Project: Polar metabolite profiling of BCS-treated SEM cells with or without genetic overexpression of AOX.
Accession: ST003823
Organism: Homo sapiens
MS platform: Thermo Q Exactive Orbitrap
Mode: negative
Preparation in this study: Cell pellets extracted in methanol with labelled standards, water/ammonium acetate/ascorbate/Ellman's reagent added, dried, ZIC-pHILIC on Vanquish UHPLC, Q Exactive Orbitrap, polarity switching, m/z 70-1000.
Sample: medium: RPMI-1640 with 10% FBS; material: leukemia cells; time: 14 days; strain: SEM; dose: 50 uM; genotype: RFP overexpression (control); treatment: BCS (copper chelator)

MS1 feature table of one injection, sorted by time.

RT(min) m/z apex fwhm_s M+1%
2.21 198.990 1.1e5 24 -
2.21 241.192 8.5e4 6 -
2.21 201.150 7.3e4 10 -
2.21 99.045 7.3e4 16 -
2.21 341.282 5.9e4 7 -
2.23 413.064 4.1e5 7 22
2.23 312.055 5.3e5 8 16
2.23 322.073 2.4e5 9 -
2.23 184.017 2.0e5 7 -
2.23 159.066 8.3e4 16 -
2.23 367.066 6.8e4 7 -
2.23 197.118 6.6e4 9 -
2.23 261.491 6.6e4 7 -
2.23 197.082 6.5e4 6 -
2.23 243.123 6.2e4 9 -
2.25 295.898 4.5e5 9 11
2.25 268.064 1.6e5 7 -
2.25 536.044 1.1e5 6 -
2.26 265.029 2.8e5 6 16
2.26 681.047 1.4e5 6 -
2.26 514.284 1.4e5 6 -
2.26 213.113 1.1e5 18 -
2.26 172.106 8.7e4 16 -
2.26 100.985 7.1e4 45 -
2.26 240.059 6.3e4 4 -
2.26 182.989 6.0e4 21 -
2.28 468.953 2.4e5 6 27
2.28 171.103 9.3e5 16 -
2.28 178.984 2.8e5 13 -
2.28 449.048 2.6e5 6 -
2.28 185.028 2.6e5 6 -
2.28 150.020 1.9e5 7 -
2.28 145.087 1.7e5 10 -
2.28 355.224 1.7e5 5 -
2.28 179.055 1.5e5 7 -
2.28 178.981 1.5e5 7 -
2.28 285.995 1.5e5 6 -
2.28 139.023 1.2e5 6 -
2.28 155.019 1.1e5 7 -
2.28 135.045 9.1e4 50 -
2.28 274.000 8.6e4 6 -
2.28 245.039 7.5e4 4 -
2.28 170.028 7.1e4 18 -
2.28 112.999 6.8e4 7 -
2.28 215.092 6.3e4 25 -
2.28 250.054 6.1e4 4 -
2.30 561.970 3.3e5 7 26
2.30 547.954 1.6e5 6 -
2.31 276.011 6.5e5 3 17
2.31 277.029 5.3e5 6 18
2.31 279.992 5.1e5 6 -
2.31 126.991 3.9e5 6 -
2.31 318.985 2.9e5 6 15
2.31 277.010 2.8e5 4 29
2.31 206.004 2.8e5 6 -
2.31 163.076 2.6e5 6 -
2.31 547.077 1.7e5 7 -
2.31 207.012 1.7e5 7 -
2.31 241.085 1.6e5 4 -
2.31 127.076 1.5e5 24 -
2.31 381.091 1.5e5 3 -
2.31 107.991 1.4e5 16 -
2.31 147.056 1.4e5 7 -
2.31 270.044 1.3e5 4 -
2.31 425.081 1.3e5 4 -
2.31 173.082 1.3e5 68 -
2.31 159.103 1.2e5 28 -
2.31 423.965 1.2e5 6 -
2.31 111.045 1.2e5 12 -
2.31 154.087 1.1e5 7 -
2.31 417.007 1.1e5 4 15
2.31 148.946 1.0e5 7 -
2.31 285.126 1.0e5 3 -
2.31 529.997 9.5e4 6 44
2.31 213.077 8.8e4 22 -
2.31 308.234 8.4e4 6 -
2.31 350.046 8.3e4 4 -
2.31 336.996 7.6e4 6 -
2.31 231.124 7.5e4 4 -
2.31 244.028 6.3e4 10 -
2.31 149.002 6.2e4 7 -
2.31 527.973 6.2e4 4 -
2.33 398.230 5.5e5 4 20
2.33 443.038 3.3e5 4 29
2.33 560.993 1.8e5 5 -
2.33 258.171 1.7e5 6 -
2.33 302.990 1.4e5 6 -
2.33 320.089 1.4e5 5 -
2.33 545.973 1.3e5 6 34
2.33 399.048 8.7e4 3 -
2.33 315.181 5.8e4 6 -
2.33 214.145 1.2e6 4 -
2.33 192.012 1.1e6 7 -
2.33 143.980 7.3e5 6 -
2.33 126.996 7.1e5 6 -
2.33 151.051 6.7e5 6 -
2.33 197.012 5.0e5 6 -
2.33 173.118 4.9e5 6 -
2.33 183.103 4.4e5 6 -
2.33 518.050 4.1e5 4 -
2.33 475.111 4.0e5 3 16
2.33 256.155 3.7e5 3 -
2.33 490.881 3.4e5 4 23
2.33 515.980 2.6e5 4 15
2.33 128.993 2.5e5 6 -
2.33 136.053 2.5e5 6 -
2.33 169.087 2.0e5 46 -
2.33 312.996 1.9e5 14 -
2.33 187.098 1.8e5 38 -
2.33 241.144 1.8e5 4 -
2.33 199.098 1.8e5 30 -
2.33 497.092 1.8e5 3 -
2.33 254.698 1.7e5 3 -
2.33 133.041 1.7e5 6 -
2.33 421.017 1.6e5 5 27
2.33 122.025 1.6e5 45 -
2.33 232.024 1.4e5 5 -
2.33 219.023 1.3e5 6 -
2.33 176.035 1.2e5 6 -
2.33 526.165 1.2e5 4 -
2.33 253.046 1.2e5 2 -
2.33 142.986 1.1e5 7 -
2.33 150.043 1.1e5 4 -
2.33 146.025 1.1e5 27 -
2.33 109.041 1.1e5 9 -
2.33 229.023 9.0e4 4 -
2.33 281.161 7.9e4 5 -
2.33 244.155 7.8e4 4 -
2.33 362.994 7.8e4 4 -
2.33 334.051 7.8e4 4 -
2.33 190.145 7.1e4 6 -
2.33 480.975 7.1e4 6 -
2.33 561.149 7.0e4 3 -
2.33 347.018 6.8e4 7 -
2.33 623.096 6.5e4 3 -
2.33 261.134 6.2e4 4 -
2.33 373.992 6.1e4 4 -
2.33 271.191 6.1e4 3 -
2.35 461.041 1.1e6 6 21
2.35 519.069 4.8e5 7 31
2.35 260.028 4.3e5 5 27
2.35 549.949 1.5e5 4 25
2.35 435.033 1.2e5 6 -
2.36 257.981 6.4e5 3 -
2.36 306.985 3.8e5 3 -
2.36 185.082 2.0e5 63 -
2.36 646.987 1.7e5 4 19
2.36 385.034 1.7e5 9 -
2.36 131.071 1.6e5 45 -
2.36 167.046 1.5e5 6 -
2.36 429.022 1.4e5 5 24
2.36 122.044 1.1e5 7 -
2.36 411.038 7.8e4 17 -
2.36 259.984 7.1e4 4 -
2.36 339.157 6.7e4 6 -
2.36 348.978 6.6e4 6 -
2.36 522.236 6.5e4 5 39
2.38 483.023 1.7e5 20 -
2.38 243.160 1.2e5 6 -
2.38 169.098 1.1e5 40 -
2.38 536.095 1.0e5 8 25
2.38 577.123 9.4e4 6 -
2.38 541.050 8.5e4 6 -
2.38 200.129 5.9e4 6 -
2.41 213.150 7.2e4 7 -
2.43 75.009 1.1e6 100 -
2.43 213.964 3.1e5 13 -
2.43 179.057 1.6e5 6 -
2.43 114.019 7.5e4 48 -
2.43 201.077 6.8e4 17 -
2.43 380.056 6.7e4 11 -
2.43 136.016 6.0e4 6 -
2.46 93.019 8.1e4 14 -
2.46 149.044 7.3e4 6 -
2.48 394.965 7.1e5 3 -
2.48 199.007 1.7e5 17 -
2.48 257.981 1.4e5 3 -
2.48 172.991 1.3e5 12 -
2.48 211.134 6.8e4 18 -
2.51 143.108 1.1e6 85 -
2.51 228.205 7.3e4 14 -
2.51 167.046 7.0e4 6 -
2.51 166.014 6.4e4 8 -
2.51 171.012 6.3e4 12 -
2.53 137.024 1.5e5 26 -
2.53 148.946 1.2e5 9 -
2.53 150.998 9.9e4 20 -
2.53 163.113 8.1e4 18 -
2.53 147.056 7.6e4 11 -
2.53 794.558 7.4e4 15 -
2.56 179.000 4.5e5 24 -
2.56 149.000 3.9e5 66 -
2.56 178.929 2.0e5 20 -
2.56 179.059 1.2e5 9 -
2.56 222.993 1.1e5 8 -
2.56 211.098 1.0e5 11 -
2.56 149.045 8.4e4 6 -
2.56 605.971 7.9e4 11 -
2.56 213.150 5.9e4 6 -
2.58 381.981 4.1e5 15 26
2.58 182.987 1.4e5 18 -
2.58 129.030 1.1e5 57 -
2.58 398.970 9.7e4 14 -
2.58 218.985 8.0e4 8 -
2.58 152.035 5.9e4 6 -
2.61 148.988 2.9e5 20 -
2.61 93.019 9.2e4 12 -
2.61 125.061 8.1e4 21 -
2.61 145.087 5.9e4 6 -
2.63 178.984 4.8e5 20 -
2.63 74.991 2.4e5 96 -
2.63 151.001 1.2e5 24 -
2.63 133.017 8.1e4 15 -
2.63 792.544 6.9e4 8 -
2.63 139.007 6.3e4 8 -
2.63 96.999 6.3e4 15 -
2.66 92.022 1.6e5 93 -
2.66 187.061 1.2e5 39 -
2.66 113.024 8.9e4 54 -
2.66 133.087 6.9e4 27 -
2.66 197.082 6.2e4 6 -
2.66 433.027 6.2e4 5 -
2.68 135.002 1.6e5 54 -
2.68 306.966 1.1e5 24 -
2.68 135.971 1.0e5 54 -
2.68 163.985 9.0e4 48 -
2.68 92.025 8.2e4 12 -
2.68 234.158 6.8e4 6 -
2.68 111.045 6.2e4 9 -
2.68 139.994 6.1e4 6 -
2.71 222.993 1.0e5 8 -
2.71 138.986 1.0e5 20 -
2.71 151.998 9.8e4 36 -
2.73 178.984 5.6e5 20 -
2.73 133.994 2.6e5 73 -
2.73 83.014 2.3e5 14 -
2.73 250.144 1.1e5 45 -
2.73 307.213 8.8e4 5 -
2.73 193.062 6.8e4 9 -
2.76 178.999 4.2e5 33 -
2.76 179.989 4.1e5 69 -
2.76 148.999 2.8e5 53 -
2.76 173.002 2.6e5 15 -
2.76 148.946 1.7e5 20 -
2.76 200.002 1.3e5 9 -
2.76 210.023 1.1e5 18 -
2.76 93.001 9.8e4 53 -
2.76 413.942 9.5e4 15 -
2.76 173.045 7.7e4 23 -
2.76 221.082 6.8e4 6 -
2.76 150.987 5.9e4 14 -
2.78 261.937 1.2e6 15 -
2.78 128.009 3.6e5 14 -
2.78 469.956 2.2e5 39 -
2.78 310.003 2.0e5 13 -
2.78 192.067 1.9e5 30 -
2.78 137.036 1.5e5 62 -
2.78 500.920 1.3e5 35 -
2.78 96.977 1.2e5 15 -
2.78 113.061 9.7e4 41 -
2.78 204.051 9.4e4 11 -
2.78 389.986 9.2e4 20 -
2.78 123.009 9.1e4 24 -
2.78 870.592 8.5e4 8 -
2.78 126.905 8.1e4 12 -
2.78 99.045 7.8e4 35 -
2.78 299.044 7.1e4 20 -
2.78 236.105 7.1e4 20 -
2.78 551.947 6.0e4 8 -
2.78 410.960 5.9e4 17 -
2.81 136.994 1.3e6 70 -
2.81 126.012 1.1e6 15 -
2.81 468.953 1.1e6 41 -
2.81 171.005 8.0e5 15 -
2.81 179.992 4.2e5 72 -
2.81 364.061 3.7e5 20 -
2.81 533.991 2.7e5 9 -
2.81 171.066 1.7e5 87 -
2.81 151.005 1.5e5 53 -
2.81 84.009 1.1e5 20 -
2.81 89.027 9.4e4 32 -
2.81 429.022 8.7e4 17 37
2.81 767.547 8.2e4 9 -
2.81 166.015 7.8e4 8 -
2.81 262.940 7.4e4 15 -
2.83 248.973 7.4e5 79 -
2.83 122.007 5.6e5 78 -
2.83 165.992 5.4e5 82 -
2.83 148.988 3.4e5 14 -
2.83 449.970 3.2e5 48 -
2.83 549.950 2.6e5 14 25
2.83 222.971 1.9e5 41 -
2.83 714.927 1.6e5 30 -
2.83 149.002 1.3e5 14 -
2.83 225.981 1.1e5 18 -
2.83 127.015 1.0e5 18 -
2.83 93.019 9.4e4 9 -
2.83 284.956 6.9e4 41 -
2.83 227.165 6.7e4 11 -
2.83 223.069 6.0e4 24 -
2.83 118.030 6.0e4 8 -
2.83 153.979 5.9e4 6 -
2.86 101.061 5.7e5 41 -
2.86 144.030 1.8e5 20 -
2.86 207.995 1.8e5 57 -
2.86 145.051 1.5e5 90 -
2.86 484.927 1.3e5 37 -
2.86 470.949 1.2e5 30 -
2.86 541.050 1.2e5 15 -
2.86 384.963 7.0e4 8 -
2.86 221.022 6.3e4 8 -
2.86 588.051 6.1e4 26 -
2.89 260.028 5.0e5 23 9
2.89 175.025 4.7e5 113 -
2.89 122.995 4.2e5 62 -
2.89 132.012 2.4e5 8 -
2.89 143.071 2.4e5 84 -
2.89 179.055 2.4e5 33 -
2.89 157.051 1.2e5 47 -
2.89 522.082 7.3e4 24 -
2.89 223.134 7.0e4 18 -
2.89 123.056 6.8e4 18 -
2.89 241.119 6.6e4 8 -
2.90 519.068 5.6e5 26 -
2.91 179.000 5.6e5 57 -
2.91 102.002 2.5e5 11 -
2.91 149.991 1.7e5 51 -
2.91 260.530 1.5e5 20 -
2.91 536.095 1.2e5 24 -
2.91 577.123 1.1e5 21 -
2.91 123.009 1.0e5 6 -
2.91 434.070 9.3e4 46 -
2.91 178.051 8.4e4 23 -
2.91 244.946 8.4e4 5 -
2.91 111.045 6.0e4 8 -
2.94 178.928 2.9e5 27 -
2.94 520.072 1.9e5 24 -
2.94 190.054 1.7e5 14 -
2.94 192.012 1.2e5 23 -
2.94 211.072 1.1e5 11 -
2.94 219.969 1.0e5 11 -
2.94 220.147 1.0e5 5 -
2.94 114.020 8.8e4 27 -
2.94 178.977 7.0e4 9 -
2.96 150.002 1.3e6 86 -
2.96 178.984 5.6e5 14 -
2.96 98.025 2.1e5 21 -
2.96 223.980 1.5e5 64 -
2.96 96.970 1.2e5 82 -
2.96 129.031 9.5e4 15 -
2.96 163.051 9.3e4 15 -
2.96 518.931 7.2e4 9 -
2.96 143.035 7.1e4 18 -
2.96 163.077 6.4e4 36 -
2.98 447.037 7.4e4 48 -
2.98 446.907 7.3e4 53 -
2.98 446.920 6.3e4 38 -
2.99 100.040 8.6e5 11 -
2.99 195.004 5.7e5 79 -
2.99 87.009 4.2e5 14 -
2.99 133.087 1.2e5 15 -
2.99 248.080 1.1e5 5 -
2.99 133.017 1.1e5 11 -
2.99 180.999 1.0e5 15 -
2.99 163.113 1.0e5 17 -
2.99 440.955 9.3e4 39 -
2.99 145.087 8.5e4 20 -
2.99 534.995 8.2e4 14 -
2.99 279.233 8.2e4 5 -
2.99 194.987 7.7e4 8 -
2.99 165.989 7.2e4 8 -
2.99 563.019 6.1e4 11 -
3.00 353.049 6.5e5 14 -
3.00 447.022 5.9e4 35 -
3.01 194.011 9.7e5 86 -
3.01 366.970 8.5e5 18 -
3.01 148.023 2.5e5 66 -
3.01 105.019 2.2e5 104 -
3.01 368.966 1.2e5 9 -
3.01 222.973 1.1e5 11 -
3.01 181.062 1.1e5 12 -
3.01 277.181 8.6e4 5 -
3.01 153.092 7.5e4 12 -
3.04 148.988 2.9e5 11 -
3.04 260.034 2.3e5 20 -
3.04 116.035 2.2e5 15 -
3.04 162.993 1.7e5 62 -
3.04 148.946 1.6e5 17 -
3.04 130.017 1.1e5 42 -
3.04 169.098 1.0e5 32 -
3.04 111.020 7.4e4 12 -
3.04 766.544 7.3e4 9 -
3.04 92.025 7.1e4 6 -
3.04 408.004 6.8e4 27 -
3.04 218.985 6.7e4 14 -
3.06 354.052 1.9e5 12 -
3.06 199.982 1.7e5 20 -
3.06 131.035 1.5e5 96 -
3.06 122.033 1.3e5 21 -
3.06 170.991 1.2e5 17 -
